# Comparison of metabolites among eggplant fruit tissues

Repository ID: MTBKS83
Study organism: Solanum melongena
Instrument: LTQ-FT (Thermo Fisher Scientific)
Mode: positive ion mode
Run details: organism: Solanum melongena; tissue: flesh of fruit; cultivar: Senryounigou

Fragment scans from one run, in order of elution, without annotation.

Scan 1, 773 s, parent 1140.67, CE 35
mz,intensity
1081.69,100
1082.67,61
1121.68,37
1083.73,22
1122.67,22
1123.67,10
1053.75,5
1084.57,4
1011.51,4
1124.67,3
914.76,3
1010.50,2
1085.27,2
1111.72,2

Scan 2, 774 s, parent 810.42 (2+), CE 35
mz,intensity
736.64,100
680.12,53
1164.58,18
722.67,18
666.10,17
737.60,16
788.17,11
1165.61,11
681.01,10
1065.64,9
1221.59,8
793.24,7
666.95,5
728.10,5

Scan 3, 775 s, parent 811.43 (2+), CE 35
mz,intensity
736.66,100
680.13,59
737.64,20
1164.59,19
788.08,17
681.13,15
666.28,15
722.68,14
1165.62,12
1221.56,10
793.19,9
1065.50,9
727.66,6
1066.60,5

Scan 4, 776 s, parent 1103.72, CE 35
mz,intensity
665.32,100
666.43,34
1043.48,34
1044.51,22
1083.64,20
892.22,14
647.37,14
485.49,14
1084.66,13
607.40,10
486.38,8
632.29,8
648.39,6
667.43,6

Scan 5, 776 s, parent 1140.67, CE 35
mz,intensity
1081.68,100
1082.65,51
1121.68,42
1122.64,21
1083.57,21
1123.72,9
1053.55,5
1010.65,3
879.51,3
914.69,3
1124.74,2
1011.45,2
1111.85,2
1038.70,2

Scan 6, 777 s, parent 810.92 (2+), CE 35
mz,intensity
736.36,100
736.98,89
680.58,78
679.84,72
666.07,39
1164.59,31
788.12,30
737.64,26
1165.58,25
722.42,18
793.46,15
1221.59,14
1065.45,13
723.17,12

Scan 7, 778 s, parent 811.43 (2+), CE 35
mz,intensity
680.08,100
737.10,100
736.41,98
1164.57,33
722.60,22
788.07,21
666.12,19
1165.57,18
680.89,17
793.22,12
738.01,12
1065.56,12
667.06,10
723.29,9

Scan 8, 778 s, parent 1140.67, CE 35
mz,intensity
1081.62,100
1082.71,73
1121.55,43
1083.76,30
1122.66,19
1123.82,11
1053.70,7
1084.67,4
1010.54,4
1111.66,4
1011.65,3
1054.82,3
1077.62,3
1124.67,2

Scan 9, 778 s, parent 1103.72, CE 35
mz,intensity
665.37,100
1043.44,35
666.39,33
1044.56,21
1083.62,20
647.36,19
1084.69,15
607.45,13
486.51,12
485.47,11
893.43,10
859.36,8
339.27,8
667.58,7

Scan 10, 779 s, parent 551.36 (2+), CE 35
mz,intensity
778.33,100
324.24,75
779.33,41
988.49,20
325.31,17
859.48,17
874.44,13
989.48,12
495.38,12
469.22,9
438.23,8
211.14,7
536.20,7
632.10,7

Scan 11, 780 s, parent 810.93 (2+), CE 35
mz,intensity
736.65,100
680.11,75
1164.60,22
737.58,21
788.13,17
722.61,17
666.12,16
681.10,12
1165.70,11
793.23,10
1221.56,10
1066.58,7
727.90,7
1065.61,7

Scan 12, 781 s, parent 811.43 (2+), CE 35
mz,intensity
736.66,100
680.08,62
737.58,26
1164.52,22
666.13,17
788.19,16
722.75,16
1165.55,12
793.66,10
680.95,9
727.65,8
1221.62,8
1065.54,7
789.17,6

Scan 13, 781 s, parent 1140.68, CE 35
mz,intensity
1081.64,100
1082.69,54
1121.63,34
1122.58,22
1083.67,19
1123.71,9
1010.69,8
1084.58,8
1053.60,4
1124.60,4
1054.95,3
1011.79,2
879.80,2
835.77,2

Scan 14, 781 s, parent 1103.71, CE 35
mz,intensity
665.31,100
666.40,37
647.39,29
1043.43,28
1044.56,24
1083.60,22
892.47,19
485.34,19
1084.62,15
607.38,13
486.33,11
1045.57,11
893.44,9
632.37,9

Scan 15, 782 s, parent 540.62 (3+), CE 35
mz,intensity
736.64,100
737.52,19
491.62,12
509.74,12
525.27,4
497.92,4
679.87,4
680.52,3
626.37,3
583.48,2
498.75,2
474.94,2
453.81,2
582.83,2

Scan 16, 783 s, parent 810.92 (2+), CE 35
mz,intensity
736.67,100
680.12,62
737.61,21
1164.55,19
722.73,16
788.17,15
1165.58,12
665.94,11
681.04,11
1221.61,10
666.63,9
793.70,8
1065.54,8
1066.64,7

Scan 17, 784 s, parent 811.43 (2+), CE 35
mz,intensity
736.69,100
680.08,54
1164.53,17
737.45,15
788.11,15
666.08,14
722.63,14
1165.58,11
680.99,10
1221.66,9
1065.48,7
789.05,6
793.68,6
1066.59,6

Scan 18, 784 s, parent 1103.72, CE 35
mz,intensity
665.33,100
666.26,48
1043.54,44
647.33,25
1083.63,18
485.39,16
1044.60,13
1084.69,12
607.34,11
648.42,11
514.43,10
667.42,8
834.02,8
486.34,8

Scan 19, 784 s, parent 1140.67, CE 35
mz,intensity
1081.61,100
1082.61,56
1121.65,41
1083.66,26
1122.71,21
1053.59,7
1123.75,7
1084.81,4
1124.88,4
1054.65,4
1010.57,3
1011.53,3
1111.84,3
1113.81,2

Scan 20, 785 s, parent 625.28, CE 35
mz,intensity
607.33,100
413.33,58
608.48,36
395.32,16
414.37,12
593.42,10
594.37,7
450.42,5
609.51,4
411.15,4
381.48,4
195.18,3
578.06,3
380.77,3

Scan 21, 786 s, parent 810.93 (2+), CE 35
mz,intensity
736.64,100
680.11,55
737.61,22
1164.53,20
788.14,20
681.01,15
722.67,15
665.90,13
1165.63,13
793.24,9
1221.61,9
1065.44,7
666.59,7
728.03,6

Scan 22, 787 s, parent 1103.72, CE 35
mz,intensity
665.33,100
666.34,33
1043.49,32
647.34,21
1044.45,17
1083.68,16
607.39,14
892.48,14
486.42,12
1084.85,12
1045.60,10
485.42,9
893.44,7
745.78,7

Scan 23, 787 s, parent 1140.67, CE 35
mz,intensity
1081.70,100
1082.66,41
1121.70,37
1083.69,30
1122.66,20
1123.58,8
1010.71,6
1084.56,6
1111.67,3
1124.40,3
1053.24,2
1054.71,2
1011.61,2
880.40,2

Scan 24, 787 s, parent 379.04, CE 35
mz,intensity
309.98,100
312.05,30
311.07,13

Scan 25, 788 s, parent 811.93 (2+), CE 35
mz,intensity
736.67,100
679.84,27
680.57,24
1164.58,21
737.70,15
666.10,14
722.63,12
1165.57,10
1065.55,10
787.95,9
788.72,9
1221.67,8
793.24,6
1222.64,5

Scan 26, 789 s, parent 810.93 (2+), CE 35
mz,intensity
736.44,100
737.14,97
680.61,60
679.85,56
1164.53,31
666.15,29
722.67,26
1165.54,18
788.62,18
1065.51,17
787.91,17
1221.56,16
1222.68,11
727.66,11

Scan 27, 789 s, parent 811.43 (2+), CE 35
mz,intensity
736.62,100
680.61,28
679.80,24
737.59,18
1164.56,17
788.20,14
666.05,14
723.15,10
1165.59,10
722.45,9
1065.58,8
1221.62,8
789.09,6
727.72,5

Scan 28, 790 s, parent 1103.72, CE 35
mz,intensity
665.31,100
666.37,43
1043.40,26
647.30,23
1044.48,23
1083.58,16
892.44,15
1084.57,13
485.28,12
486.27,11
607.38,10
632.52,9
891.56,8
536.27,7

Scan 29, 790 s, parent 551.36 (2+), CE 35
mz,intensity
778.35,100
324.35,59
779.31,35
988.55,21
438.23,14
859.39,14
325.34,13
860.62,12
989.59,12
780.26,12
632.12,7
210.44,7
752.85,7
451.29,7

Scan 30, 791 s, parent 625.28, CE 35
mz,intensity
607.30,100
413.32,50
608.40,43
395.40,18
414.34,13
593.31,10
411.35,9
195.17,6
381.30,5
594.22,4
609.57,4
396.34,4
448.29,4
451.28,3
